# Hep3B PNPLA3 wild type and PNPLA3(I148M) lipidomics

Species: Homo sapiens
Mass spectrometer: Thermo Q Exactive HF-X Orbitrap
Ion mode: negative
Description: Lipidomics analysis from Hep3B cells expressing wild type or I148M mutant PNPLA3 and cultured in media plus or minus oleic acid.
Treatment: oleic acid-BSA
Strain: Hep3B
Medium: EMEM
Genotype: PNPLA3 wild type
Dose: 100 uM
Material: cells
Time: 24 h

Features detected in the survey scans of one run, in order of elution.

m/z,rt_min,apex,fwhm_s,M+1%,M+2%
207.899,12.66,2.4e5,12,-,-
966.566,12.67,2.4e5,10,-,-
207.904,12.67,2.3e5,14,-,-
1579.152,12.67,2.0e5,8,-,-
453.431,12.67,1.7e5,9,-,-
914.554,12.69,2.4e5,9,-,-
944.575,12.70,2.6e5,9,-,-
1685.172,12.72,2.4e5,10,-,-
830.738,12.73,3.4e5,9,-,-
813.547,12.73,3.3e5,13,-,-
963.628,12.73,3.0e5,7,-,-
831.170,12.73,3.0e5,13,-,-
804.175,12.73,2.7e5,6,-,-
835.607,12.73,2.0e5,8,-,-
847.584,12.74,3.5e5,12,-,-
1650.161,12.74,3.3e5,4,-,-
830.422,12.74,2.8e5,5,-,-
716.877,12.74,2.3e5,6,-,-
710.967,12.74,2.1e5,6,-,-
1649.158,12.74,2.0e5,3,-,-
747.618,12.74,1.8e5,6,-,-
792.580,12.76,3.3e5,5,-,-
1434.055,12.76,3.0e5,5,131,-
824.649,12.76,2.2e5,11,-,-
838.629,12.76,2.2e5,9,-,-
722.148,12.76,2.1e5,5,-,-
888.576,12.77,2.0e5,4,-,-
1030.877,12.79,2.6e5,4,-,-
1570.103,12.79,1.8e5,6,-,-
873.501,12.83,3.7e5,7,-,-
878.514,12.83,3.6e5,8,-,-
826.501,12.83,3.2e5,10,-,-
737.671,12.85,3.3e5,10,-,-
281.249,12.85,2.9e5,10,-,-
1598.126,12.85,2.0e5,5,-,-
1508.068,12.86,3.5e5,7,91,-
749.487,12.86,3.3e5,9,-,-
756.552,12.86,2.2e5,7,-,-
302.830,12.86,2.2e5,20,-,-
748.512,12.88,3.1e5,7,-,-
1596.117,12.88,2.1e5,9,-,-
764.532,12.88,1.7e5,7,-,-
781.564,12.90,1.7e5,6,-,-
339.200,12.93,1.0e5,5,-,-
1532.071,12.95,2.4e5,4,112,-
854.640,12.95,2.2e5,10,-,-
1044.856,12.95,2.0e5,11,-,-
481.332,12.95,1.9e5,23,-,-
1576.132,12.96,3.2e5,7,82,-
829.536,12.96,2.5e5,6,-,-
852.578,12.96,2.0e5,10,-,-
851.509,12.96,1.5e5,9,-,-
709.647,12.98,3.0e5,28,-,-
760.353,12.98,2.4e5,5,-,-
772.802,12.98,2.3e5,8,-,-
303.233,12.98,2.1e5,7,-,-
789.506,12.98,1.8e5,4,-,-
214.476,12.99,3.0e5,12,-,-
1075.886,12.99,2.0e5,10,-,-
325.184,12.99,1.9e5,79,-,-
850.501,13.01,2.9e5,10,-,-
913.581,13.02,3.0e5,8,-,-
837.540,13.02,2.3e5,9,-,-
710.651,13.02,1.6e5,15,-,-
1543.095,13.02,1.3e5,6,-,-
902.516,13.03,3.8e5,11,63,-
664.515,13.03,2.7e5,8,-,-
439.416,13.03,2.3e5,74,-,-
1579.154,13.05,2.3e5,7,-,-
473.282,13.05,1.9e5,10,-,-
1583.099,13.05,1.3e5,6,-,-
1616.183,13.05,1.1e5,14,-,-
784.512,13.06,2.3e5,6,-,-
652.514,13.06,1.8e5,3,-,-
727.648,13.06,1.2e5,11,-,-
813.551,13.08,1.1e5,18,-,-
772.579,13.08,8.6e4,10,-,-
826.561,13.09,2.6e5,16,55,-
866.582,13.09,1.1e5,7,-,-
747.567,13.09,9.6e4,26,-,-
928.530,13.09,8.8e4,5,-,-
294.179,13.09,7.0e4,4,-,-
313.239,13.09,5.9e4,45,-,-
760.515,13.11,1.6e5,48,-,-
1564.151,13.11,9.4e4,5,-,-
823.660,13.11,7.5e4,12,-,-
802.613,13.11,6.8e4,5,-,-
719.589,13.11,6.0e4,5,-,-
843.539,13.12,2.6e5,9,54,-
830.685,13.12,1.4e5,18,-,-
786.529,13.12,1.2e5,34,-,-
804.664,13.12,1.1e5,16,-,-
831.504,13.12,8.6e4,14,-,-
831.046,13.12,7.5e4,14,-,-
838.598,13.12,7.5e4,15,-,-
935.539,13.12,7.4e4,14,-,-
764.525,13.12,7.0e4,20,-,-
207.653,13.12,5.4e4,16,-,-
804.170,13.12,5.3e4,8,-,-
805.008,13.12,5.1e4,12,-,-
